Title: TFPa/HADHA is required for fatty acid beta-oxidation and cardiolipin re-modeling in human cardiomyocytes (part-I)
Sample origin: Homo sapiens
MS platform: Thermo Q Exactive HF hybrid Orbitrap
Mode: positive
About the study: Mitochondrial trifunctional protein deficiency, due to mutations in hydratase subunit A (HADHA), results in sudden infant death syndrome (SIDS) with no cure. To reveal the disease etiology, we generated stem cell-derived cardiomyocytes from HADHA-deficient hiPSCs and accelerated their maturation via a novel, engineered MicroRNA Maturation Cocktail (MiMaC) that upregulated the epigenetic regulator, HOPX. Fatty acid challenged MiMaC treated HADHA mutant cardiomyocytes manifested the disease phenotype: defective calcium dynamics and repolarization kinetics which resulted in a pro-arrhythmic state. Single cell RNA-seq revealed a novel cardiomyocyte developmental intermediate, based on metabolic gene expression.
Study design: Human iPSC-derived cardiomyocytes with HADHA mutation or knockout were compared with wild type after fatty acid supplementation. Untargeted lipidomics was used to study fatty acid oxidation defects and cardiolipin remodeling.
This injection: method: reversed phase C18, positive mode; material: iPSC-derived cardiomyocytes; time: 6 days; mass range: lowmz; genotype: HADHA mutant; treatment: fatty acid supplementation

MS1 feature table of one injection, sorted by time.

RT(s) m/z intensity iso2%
311 131.1623 2.0e6 -
311 380.2793 9.6e5 -
311 822.6004 9.1e5 -
311 764.5559 8.9e5 -
311 192.1495 6.8e5 -
311 164.1363 3.6e5 -
311 192.4002 3.5e5 -
311 125.1073 2.9e5 -
311 195.1573 2.6e5 -
311 350.2542 2.5e5 -
311 301.1407 1.2e6 -
311 258.0976 2.0e5 -
311 324.2167 2.1e6 -
311 192.1438 1.1e6 -
311 192.3948 5.2e5 -
311 139.1229 3.3e5 -
311 194.1174 3.2e5 -
311 413.2660 3.0e5 -
311 185.6403 2.8e5 -
312 214.1014 7.0e5 -
312 228.1049 3.0e5 -
312 195.1226 2.1e5 -
312 206.0892 7.5e5 -
312 219.0474 5.7e5 -
312 214.0740 3.4e5 -
313 911.5619 1.4e6 17
313 214.0775 1.0e6 -
313 232.1194 7.7e5 -
313 216.0949 6.8e5 -
313 656.5698 4.9e5 -
313 233.1120 4.8e5 -
313 915.5958 4.2e5 -
313 217.0886 6.6e5 -
313 200.0737 5.0e5 -
313 212.0739 4.0e5 -
313 138.0913 2.4e5 -
314 732.6702 1.3e6 -
314 932.6214 1.3e6 -
314 198.6477 1.1e6 -
314 674.5114 9.5e5 -
314 655.5655 9.1e5 -
314 816.5881 8.1e5 -
314 198.6535 7.3e5 -
314 886.6289 6.6e5 -
314 198.8987 5.3e5 -
314 863.6262 3.6e5 -
314 198.9040 3.1e5 -
314 793.5573 2.8e5 -
314 157.3849 2.2e5 -
314 183.1488 2.1e6 -
314 183.1540 1.3e6 -
314 183.3998 4.7e5 -
314 130.1623 1.9e5 -
315 732.5317 1.1e6 -
315 737.0784 6.1e5 -
315 708.0260 4.7e5 -
315 807.5690 7.1e5 -
315 731.2432 2.1e5 -
316 232.1195 6.7e5 -
316 217.0887 6.4e5 -
316 279.1498 2.8e5 -
316 196.1483 1.7e6 -
316 806.5660 1.6e6 -
316 181.1336 1.6e6 -
316 196.3934 1.4e6 -
316 181.3793 1.1e6 -
316 196.3990 9.0e5 -
316 523.5191 7.6e5 -
316 798.5985 6.9e5 -
316 181.3843 6.8e5 -
316 202.8975 5.8e5 -
316 202.9026 3.9e5 -
316 196.6446 3.3e5 -
316 522.5982 2.5e5 -
317 780.5881 2.1e6 -
317 746.5101 1.6e6 -
317 159.0303 5.5e5 -
318 793.5552 6.1e5 -
318 1180.9070 5.5e5 -
318 484.2818 5.4e5 -
318 745.5586 4.5e5 -
319 815.5607 1.8e6 -
319 792.5513 1.3e6 -
319 735.4723 1.2e6 -
319 710.8455 1.2e6 -
319 184.1403 1.2e6 -
319 740.0872 1.0e6 -
320 772.5225 1.5e6 -
320 187.8830 1.3e6 -
320 729.1188 1.1e6 -
320 759.4966 1.1e6 -
320 187.6375 1.9e6 -
320 865.5794 1.7e6 -
320 187.8882 9.0e5 -
320 609.5232 5.7e5 -
321 159.0109 7.7e5 -
322 755.8321 1.2e6 -
322 760.7351 1.9e6 -
323 219.0471 5.6e5 -
324 772.0755 2.0e6 -
324 760.9804 1.7e6 -
324 760.2120 1.6e6 -
324 304.2067 1.4e6 -
324 787.9389 1.3e6 -
324 736.5350 8.2e5 -
324 745.5615 6.5e5 -
324 190.8953 5.3e5 -
325 771.5746 9.8e5 -
325 190.8994 3.9e5 -
325 197.6366 6.5e5 -
326 202.6463 2.2e6 -
327 792.7144 1.2e6 -
328 202.8973 9.3e5 -
328 814.2713 7.8e5 -
328 780.5567 1.2e6 -
328 828.5750 1.0e6 -
328 744.5447 9.2e5 -
328 832.5823 8.5e5 -
328 606.5535 9.2e5 -
328 760.3152 6.8e5 -
328 279.1679 3.9e5 -
329 787.5351 2.0e6 -
329 785.0867 7.6e5 -
329 786.2020 7.1e5 -
329 212.0737 2.4e5 -
329 814.2419 7.7e5 -
329 758.5684 7.5e5 -
329 778.5685 6.5e5 -
330 824.6167 1.4e6 -
330 798.6285 7.5e5 -
330 841.5771 5.3e5 -
330 862.6328 2.0e6 -
330 812.5406 6.8e5 -
330 782.6063 5.4e5 -
330 830.6376 2.7e5 -
331 131.1623 2.1e6 -
331 780.5712 3.8e5 -
331 819.6095 2.0e5 -
332 560.5031 2.0e6 -
332 783.5721 1.3e6 -
332 728.6037 1.0e6 -
332 772.6121 6.7e5 -
332 732.6096 4.2e5 -
332 187.0574 2.0e5 -
332 195.1226 1.8e5 -
332 518.4564 1.1e6 -
332 574.5183 4.6e5 -
332 130.1613 3.3e5 -
332 192.1443 2.1e5 -
332 130.1619 2.0e5 -
333 232.1195 1.0e6 -
333 214.1005 8.0e5 -
333 152.0472 1.7e5 -
333 721.5469 7.0e5 -
333 242.1204 1.7e5 -
334 214.1052 3.3e5 -
334 740.5194 1.1e6 -
334 214.1018 8.0e5 -
334 219.0473 6.8e5 -
334 631.5665 3.6e5 -
334 381.2827 3.0e5 -
334 812.7047 2.9e5 -
335 834.5981 7.5e5 -
335 179.6313 3.8e5 -
335 998.2859 2.9e5 -
335 798.5959 1.9e6 15
335 577.5188 4.9e5 -
335 610.1837 4.7e5 -
335 179.6360 3.3e5 -
336 564.5347 1.3e6 -
336 736.5745 3.7e5 -
336 194.1175 3.3e5 -
336 759.5720 3.0e5 -
336 546.5241 4.8e5 -
336 258.0974 1.6e5 -
336 627.5340 1.1e6 -
336 809.6515 9.2e5 -
336 803.6639 7.7e5 -
336 772.5668 7.7e5 -
336 765.5621 7.2e5 -
336 179.6401 6.6e5 -
336 192.3913 6.4e5 -
336 759.6385 4.5e5 -
336 179.6450 4.3e5 -
336 179.8912 3.1e5 -
336 192.6370 2.1e5 -
337 830.6813 1.0e6 -
337 265.1435 2.6e5 -
338 855.6567 4.1e5 -
338 777.6474 3.8e5 -
338 192.1348 1.9e6 -
338 829.6786 1.8e6 -
338 764.5597 1.6e6 -
338 192.1404 1.2e6 -
338 192.3857 9.7e5 -
338 191.0702 6.8e5 -
338 186.1351 6.6e5 -
338 186.1403 5.3e5 -
338 603.5341 5.2e5 -
338 304.2129 4.2e5 -
338 917.6101 3.8e5 -
338 186.3861 3.2e5 -
338 714.5424 2.6e5 -
338 790.5291 9.9e5 -
339 304.2069 3.8e5 -
339 352.2480 3.4e5 -
339 798.6286 2.1e6 -
339 766.5349 1.3e6 -
339 934.6371 9.8e5 -
339 864.6383 6.3e5 -
340 657.5814 8.1e5 -
340 186.1493 7.2e5 -
340 281.1649 5.2e5 -
340 820.5839 2.0e5 -
340 186.1439 1.4e6 -
340 186.3949 5.8e5 -
340 799.6313 4.0e5 -
340 811.6695 3.8e5 -
340 186.4000 3.6e5 -
341 818.6018 3.9e5 -
341 350.2540 2.3e5 -
342 742.5721 2.1e6 -
342 823.6403 1.8e6 -
342 180.1441 8.2e5 -
342 782.6053 7.1e5 -
342 180.1492 5.9e5 -
342 180.3950 3.8e5 -
342 516.4159 2.4e5 -
342 180.3998 2.3e5 -
342 533.4427 6.4e5 -
342 559.5173 1.1e6 -
342 304.2115 4.2e5 -
342 193.6470 2.7e5 -
343 610.6243 4.9e5 -
343 160.0227 4.2e5 -
343 581.5728 4.1e5 -
343 1074.0633 3.9e5 -
343 198.6481 2.7e5 -
343 198.6532 1.7e5 -
343 582.5936 2.2e6 8
343 203.1503 1.6e6 -
343 515.4126 7.3e5 -
343 134.3842 3.5e5 -
344 532.4393 2.1e6 -
344 203.1565 9.6e5 -
344 203.4011 8.3e5 -
344 888.6465 7.1e5 -
344 134.3811 5.7e5 -
344 203.4071 5.3e5 -
344 188.1361 4.7e5 -
344 192.6481 3.6e5 -
344 188.1413 2.8e5 -
344 753.6027 2.2e5 -
344 188.3873 1.9e5 -
344 181.6367 1.6e5 -
344 134.6348 1.6e5 -
344 282.2796 2.9e5 -
344 135.0837 5.6e5 -
344 231.1094 1.8e5 -
345 216.0949 5.6e5 -
345 233.1120 3.5e5 -
345 158.0232 1.9e5 -
345 181.6327 1.9e5 -
345 192.6530 1.7e5 -
345 795.5727 3.5e5 -
346 186.6480 2.1e6 -
346 186.6533 1.3e6 -
346 186.8987 9.4e5 -
346 748.5279 7.3e5 -
346 186.9041 5.4e5 -
346 756.5517 5.3e5 -
346 180.1594 4.5e5 -
346 824.6146 1.9e5 -
346 792.5889 5.5e5 -
346 789.6103 3.0e5 -
346 808.6222 3.0e5 -
346 210.6440 1.9e5 -
346 195.1226 2.6e5 -
347 864.5722 8.6e5 -
347 393.2899 3.2e5 -
347 124.0869 3.9e5 -
347 785.6244 3.1e5 -
347 731.6068 2.2e5 -
347 757.5566 2.1e5 -
348 131.1628 1.6e6 -
348 352.2481 4.1e5 -
348 228.1049 3.4e5 -
348 860.6138 1.4e6 -
348 732.5896 6.6e5 -
348 800.5563 6.4e5 -
348 139.1229 3.9e5 -
348 209.6542 3.9e5 -
348 634.5407 3.1e5 -
348 781.5844 2.6e5 -
348 265.1434 2.2e5 -
348 209.6602 2.2e5 -
348 209.9054 2.0e5 -
348 415.2111 1.6e5 -
349 847.6897 1.1e6 -
349 214.1013 6.9e5 -
349 784.6211 5.2e5 -
349 698.5093 4.0e5 -
349 199.1519 2.4e5 -
349 142.0039 2.4e5 -
349 774.6303 2.2e6 -
349 200.0737 4.1e5 -
349 188.0546 3.2e5 -
349 350.2542 2.7e5 -
349 767.5811 2.1e5 -
349 146.0634 1.7e5 -
349 131.1623 2.2e6 -
349 639.6393 1.2e6 15
349 144.1746 5.1e5 -
349 325.2203 4.6e5 -
349 226.2166 2.4e5 -
349 210.0583 2.1e5 -
349 419.3152 2.1e5 -
349 153.1385 1.8e5 -
349 151.0276 1.7e5 -
350 818.6029 9.8e5 -
350 338.2325 2.5e5 -
350 214.1457 1.7e5 -
350 301.1407 1.5e6 -
350 736.5431 1.1e6 16
350 1126.0441 1.0e6 32
350 707.4914 7.1e5 -
350 799.6316 6.4e5 -
350 653.6554 6.0e5 -
350 722.5291 3.5e5 -
350 195.1573 2.9e5 -
350 793.5946 2.1e5 -
350 247.1665 1.9e5 -
350 138.1312 1.9e5 -
350 437.3454 1.9e5 -
350 849.6959 1.7e5 -
350 196.1591 1.7e5 -
350 785.5878 1.6e5 -
351 685.4355 1.1e6 -
351 596.5720 9.5e5 -
351 236.1675 8.0e5 -
351 413.2661 3.8e5 -
351 165.8604 2.6e5 -
351 590.4913 2.2e5 -
351 214.1094 2.2e5 -
351 380.2792 1.1e6 -
351 540.5350 6.9e5 -
351 300.1445 5.5e5 -
351 492.4046 4.5e5 -
351 214.1053 3.0e5 -
351 756.5796 2.1e5 -
351 138.0913 1.9e5 -
351 187.6365 1.8e5 -
351 200.1919 1.8e5 -
351 170.1172 1.8e5 -
351 323.1966 1.8e5 -
351 432.2378 1.6e5 -
352 478.3889 1.3e6 -
352 436.3419 6.7e5 -
352 281.1649 5.8e5 -
352 792.5519 5.2e5 -
352 187.0615 4.9e5 -
352 746.5076 4.4e5 -
352 782.6073 3.9e5 -
352 152.0472 2.9e5 -
352 283.2745 2.8e5 -
352 608.5250 2.3e5 -
352 810.6376 2.3e5 -
352 555.5446 2.1e5 -
352 224.2007 2.1e5 -
352 550.6285 2.0e6 11
352 187.0574 3.1e5 -
352 121.0284 2.2e5 -
353 794.5685 1.4e6 -
353 758.6055 1.5e6 -
353 834.5982 1.3e6 15
353 781.6208 1.1e6 -
353 209.0808 8.4e5 -
353 175.6325 8.3e5 -
353 732.5532 8.2e5 -
353 734.6058 6.6e5 -
353 678.5423 5.2e5 -
353 175.6373 5.2e5 -
353 561.5247 4.5e5 -
353 175.8835 3.3e5 -
353 462.2979 2.7e5 -
354 203.4012 6.2e5 -
354 188.1362 1.5e6 -
354 203.1503 1.3e6 -
354 740.5587 1.2e6 -
354 188.1416 1.0e6 -
354 865.6514 9.2e5 -
354 189.9057 8.7e5 -
354 203.1564 7.9e5 -
354 188.3870 7.4e5 -
354 189.9112 5.9e5 -
354 188.3924 4.8e5 -
354 304.2123 4.3e5 -
354 190.1566 4.1e5 -
354 782.6231 4.0e5 -
354 732.5897 3.8e5 -
